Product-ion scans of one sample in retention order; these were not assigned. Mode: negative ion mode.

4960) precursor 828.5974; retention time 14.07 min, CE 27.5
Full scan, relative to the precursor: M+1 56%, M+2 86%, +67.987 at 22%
59.089,17;
86.082,19;
91.976,100;
283.244,61;
327.233,90;
446.876,24;
518.359,33;
632.443,21

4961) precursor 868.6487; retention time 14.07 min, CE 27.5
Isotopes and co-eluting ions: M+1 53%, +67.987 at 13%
91.977,27;
132.849,7;
331.265,100;
411.994,8;
528.323,8;
653.966,8

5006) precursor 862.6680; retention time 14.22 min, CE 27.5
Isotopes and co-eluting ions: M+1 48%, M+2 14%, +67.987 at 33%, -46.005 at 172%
62.056,23;
65.972,26;
78.095,22;
89.025,34;
91.977,100;
331.027,28

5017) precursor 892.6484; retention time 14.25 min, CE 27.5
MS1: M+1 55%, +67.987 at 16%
67.101,18;
91.977,90;
94.074,21;
148.066,20;
244.928,22;
283.242,44;
303.233,64;
327.233,100;
358.431,22;
470.723,24;
490.581,24

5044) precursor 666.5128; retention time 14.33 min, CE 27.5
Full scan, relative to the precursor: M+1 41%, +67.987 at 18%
78.959,15;
91.975,27;
152.997,43;
241.218,100;
288.292,39;
377.211,18;
601.380,10

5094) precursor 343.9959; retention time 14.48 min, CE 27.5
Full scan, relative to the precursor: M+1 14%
91.977,28;
256.016,49;
300.004,100;
343.996,46

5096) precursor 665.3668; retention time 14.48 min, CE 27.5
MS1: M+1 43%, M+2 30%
91.973,10;
91.978,14;
241.217,7;
265.156,7;
268.844,7;
337.910,8;
413.905,7;
529.465,26;
565.188,7;
619.360,92;
621.375,100;
665.368,21

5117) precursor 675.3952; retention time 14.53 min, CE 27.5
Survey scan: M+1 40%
84.104,12;
91.975,100;
207.170,12;
211.039,12;
529.463,83;
585.396,26;
587.415,26;
631.406,31

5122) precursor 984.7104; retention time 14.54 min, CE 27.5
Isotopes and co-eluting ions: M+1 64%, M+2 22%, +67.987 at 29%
69.941,5;
80.105,5;
91.974,20;
91.980,5;
92.122,6;
112.988,6;
173.164,6;
175.842,5;
259.242,7;
283.263,45;
303.233,100;
331.266,13;
381.310,5;
480.313,9;
766.540,11;
780.601,8;
958.414,7

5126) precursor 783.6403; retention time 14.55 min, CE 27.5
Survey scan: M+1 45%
56.988,9;
71.939,11;
78.959,27;
91.973,33;
95.860,11;
98.888,12;
132.987,12;
140.932,14;
168.044,100;
197.243,12;
284.922,13;
783.643,73

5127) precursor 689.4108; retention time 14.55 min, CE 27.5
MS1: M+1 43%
91.974,100;
91.980,25;
293.123,31;
324.342,29

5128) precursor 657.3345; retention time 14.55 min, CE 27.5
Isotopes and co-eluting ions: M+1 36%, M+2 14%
61.988,100;
91.974,51;
91.979,27;
104.995,20;
167.985,24;
245.118,25;
259.083,23;
300.212,29

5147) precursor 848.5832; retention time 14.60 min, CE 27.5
60.980,14;
84.053,16;
91.972,50;
91.979,39;
239.153,18;
314.984,19;
326.036,19;
331.264,100;
379.312,17;
400.347,18;
589.797,24;
666.498,23

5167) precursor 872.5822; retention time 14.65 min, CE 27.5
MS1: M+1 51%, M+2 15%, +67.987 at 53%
65.882,11;
89.064,11;
91.972,18;
91.978,32;
192.022,14;
218.089,11;
264.254,12;
283.243,46;
300.092,11;
303.233,76;
307.266,21;
327.233,100;
494.364,25;
593.187,12;
804.597,14

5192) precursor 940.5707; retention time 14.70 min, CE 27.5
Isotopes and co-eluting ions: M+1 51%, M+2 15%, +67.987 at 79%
68.065,20;
79.098,24;
91.976,100;
112.987,29;
207.975,21;
283.243,30;
303.234,26;
327.234,81;
434.432,29;
494.364,39;
518.364,30;
558.855,24;
804.590,37

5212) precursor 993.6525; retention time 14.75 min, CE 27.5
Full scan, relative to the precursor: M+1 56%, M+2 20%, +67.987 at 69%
91.974,9;
112.987,100;
145.992,2;
168.044,3;
180.974,2;
797.651,19

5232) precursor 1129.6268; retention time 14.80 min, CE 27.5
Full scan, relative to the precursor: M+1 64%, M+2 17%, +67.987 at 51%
91.973,18;
112.987,100;
168.987,4;
180.974,16;
220.106,4;
238.202,4;
248.961,12;
389.663,4;
427.361,4;
433.911,4;
941.794,4

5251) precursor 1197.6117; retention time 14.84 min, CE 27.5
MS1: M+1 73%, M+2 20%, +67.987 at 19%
91.975,100;
112.987,94;
146.904,18;
180.974,31;
352.848,20

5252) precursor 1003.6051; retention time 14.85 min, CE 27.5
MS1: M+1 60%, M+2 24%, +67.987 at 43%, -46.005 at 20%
91.977,100;
102.950,36;
126.166,14;
146.940,68;
190.930,22;
202.247,13;
301.826,13;
613.350,18

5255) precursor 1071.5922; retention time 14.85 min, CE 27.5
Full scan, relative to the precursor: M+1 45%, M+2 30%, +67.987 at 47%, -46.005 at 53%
90.866,22;
91.975,100;
146.939,31;
190.929,31;
302.075,24;
520.414,29;
588.695,25;
673.522,29;
790.697,33;
943.673,28

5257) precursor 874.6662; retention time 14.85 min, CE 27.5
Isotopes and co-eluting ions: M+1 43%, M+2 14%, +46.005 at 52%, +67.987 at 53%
61.988,100;
79.080,5;
91.972,10;
91.978,8;
168.044,11;
173.080,4;
312.825,4;
686.679,5;
697.466,5;
797.644,10;
820.024,5

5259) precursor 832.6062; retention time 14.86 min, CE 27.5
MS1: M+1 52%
65.931,12;
91.974,52;
112.889,11;
281.248,100;
283.264,36;
294.849,13;
434.125,12;
540.275,12;
768.534,14;
772.641,24

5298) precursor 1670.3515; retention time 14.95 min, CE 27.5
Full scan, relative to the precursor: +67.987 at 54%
168.044,14;
178.917,2;
295.631,2;
323.254,2;
348.988,2;
417.426,2;
417.812,2;
475.400,2;
797.655,100;
798.659,85

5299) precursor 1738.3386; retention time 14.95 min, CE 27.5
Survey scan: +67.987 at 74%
120.823,3;
124.914,4;
194.064,5;
263.016,6;
365.571,8;
502.135,9;
596.907,7;
797.654,100;
798.656,52;
1190.357,9

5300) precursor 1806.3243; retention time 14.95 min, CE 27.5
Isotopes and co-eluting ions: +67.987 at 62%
131.887,8;
171.959,11;
191.813,10;
716.999,16;
797.654,100;
906.523,17

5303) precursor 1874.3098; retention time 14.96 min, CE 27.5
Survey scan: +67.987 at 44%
215.852,23;
344.201,25;
797.655,100;
853.472,34;
1401.175,44;
1769.876,41;
1814.498,43

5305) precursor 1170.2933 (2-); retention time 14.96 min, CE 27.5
445.276,78;
636.455,100;
797.650,86;
798.651,93;
1011.491,96

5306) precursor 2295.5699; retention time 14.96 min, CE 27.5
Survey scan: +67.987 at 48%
228.232,9;
306.083,43;
309.908,11;
410.986,11;
1482.905,100;
1483.901,45

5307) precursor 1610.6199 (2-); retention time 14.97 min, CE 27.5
252.762,17;
258.950,16;
272.928,16;
281.249,30;
303.996,18;
306.084,23;
326.928,21;
333.733,18;
407.703,18;
678.825,26;
730.576,42;
797.653,95;
798.658,34;
851.953,22;
911.359,26;
1482.896,81;
1483.925,100;
1484.946,41

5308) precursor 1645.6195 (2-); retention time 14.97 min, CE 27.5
226.660,20;
234.661,19;
251.710,21;
278.862,23;
319.234,21;
329.234,21;
333.521,24;
560.523,25;
797.659,74;
798.647,59;
959.105,27;
1482.894,66;
1483.909,100;
1484.904,48;
1549.505,35;
1559.972,31;
2092.527,34;
2343.814,31

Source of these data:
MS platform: Thermo Q Exactive Orbitrap
Run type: pooled QC
Run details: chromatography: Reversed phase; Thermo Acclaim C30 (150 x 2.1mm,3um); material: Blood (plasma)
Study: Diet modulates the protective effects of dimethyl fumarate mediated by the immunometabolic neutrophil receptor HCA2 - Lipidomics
